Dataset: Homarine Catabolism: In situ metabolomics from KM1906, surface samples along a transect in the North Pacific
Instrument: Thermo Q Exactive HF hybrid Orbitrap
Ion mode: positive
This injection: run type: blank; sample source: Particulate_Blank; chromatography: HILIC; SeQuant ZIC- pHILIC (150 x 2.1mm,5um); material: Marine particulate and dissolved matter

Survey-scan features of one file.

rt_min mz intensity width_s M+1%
18.56 141.091 3.0e4 5 -
18.57 64.017 6.5e4 32 -
18.57 227.236 5.2e4 6 -
18.59 96.045 8.6e4 16 -
18.59 97.040 8.2e4 22 -
18.59 120.056 6.5e4 10 -
18.59 85.052 6.4e4 10 -
18.59 180.073 3.5e4 43 -
18.59 230.065 3.5e4 10 -
18.59 122.072 3.2e4 8 -
18.59 173.081 3.0e4 11 -
18.60 75.100 1.2e5 259 -
18.60 95.061 9.7e4 18 -
18.60 96.056 5.9e4 25 -
18.60 183.078 3.3e4 13 -
18.60 88.051 3.2e4 29 -
18.60 106.038 3.2e4 17 -
18.60 113.046 3.1e4 8 -
18.60 110.060 3.0e4 8 -
18.62 86.061 1.3e5 307 -
18.62 254.999 5.2e4 40 -
18.62 81.521 5.0e4 15 -
18.62 97.077 4.0e4 32 -
18.62 183.033 3.8e4 31 -
18.62 251.985 3.5e4 14 -
18.63 72.081 1.7e5 14 -
18.63 111.056 5.4e4 23 -
18.63 500.950 4.4e4 75 -
18.63 159.975 3.0e4 20 -
18.63 85.077 2.8e4 7 -
18.65 400.896 5.9e4 14 -
18.65 102.536 4.2e4 8 -
18.65 297.049 3.9e4 20 -
18.65 454.961 3.8e4 67 -
18.65 339.265 3.5e4 14 -
18.65 142.996 3.5e4 23 -
18.65 73.066 3.4e4 23 -
18.65 145.028 2.9e4 10 -
18.66 239.964 5.1e4 9 -
18.66 87.092 3.7e4 25 -
18.66 262.050 3.6e4 52 -
18.68 80.980 4.7e4 92 -
18.68 253.952 3.1e4 10 -
18.69 337.899 8.7e4 14 -
18.69 396.971 7.1e4 89 -
18.69 207.073 6.3e4 43 -
18.69 84.056 4.9e4 17 -
18.69 178.986 4.9e4 20 -
18.69 343.296 4.3e4 5 -
18.69 368.958 3.7e4 11 -
18.69 171.138 3.5e4 17 -
18.69 130.086 3.2e4 17 -
18.69 360.181 2.9e4 14 -
18.71 328.978 1.0e5 33 -
18.71 77.039 6.9e4 12 -
18.71 179.997 6.6e4 91 -
18.71 99.056 4.7e4 16 -
18.71 190.050 4.3e4 39 -
18.71 193.002 4.0e4 62 -
18.71 497.920 3.9e4 47 -
18.71 289.984 3.2e4 16 -
18.71 341.104 3.1e4 6 -
18.71 383.400 2.9e4 36 -
18.72 228.196 1.8e5 622 -
18.72 226.053 8.2e4 33 -
18.72 501.914 6.0e4 27 -
18.72 95.086 5.6e4 17 -
18.72 202.180 4.5e4 68 -
18.72 183.036 4.2e4 21 -
18.72 398.968 4.1e4 17 -
18.72 217.007 4.0e4 71 -
18.72 142.123 3.5e4 15 -
18.72 197.995 3.0e4 24 -
18.72 151.097 2.9e4 6 -
18.74 83.018 7.2e4 43 -
18.74 438.999 4.3e4 47 -
18.74 185.117 3.2e4 4 -
18.74 178.023 3.0e4 4 -
18.74 84.064 2.8e4 24 -
18.75 102.128 5.2e4 16 -
18.75 367.094 4.0e4 14 -
18.75 426.949 3.3e4 13 -
18.75 242.996 3.2e4 14 -
18.75 227.024 3.1e4 40 -
18.75 470.939 3.0e4 12 -
18.75 274.274 2.8e4 11 -
18.77 167.047 1.3e5 40 -
18.77 239.985 9.8e4 154 -
18.77 327.001 4.0e4 9 -
18.77 122.097 3.5e4 14 -
18.78 139.988 5.2e4 26 -
18.78 156.991 3.6e4 35 -
18.78 228.019 3.0e4 6 -
18.78 134.964 2.8e4 11 -
18.80 81.521 3.8e4 5 -
18.80 375.117 3.2e4 15 -
18.81 242.020 6.6e4 24 -
18.81 101.028 6.0e4 40 -
18.81 174.993 3.2e4 13 -
18.83 496.918 6.6e4 84 -
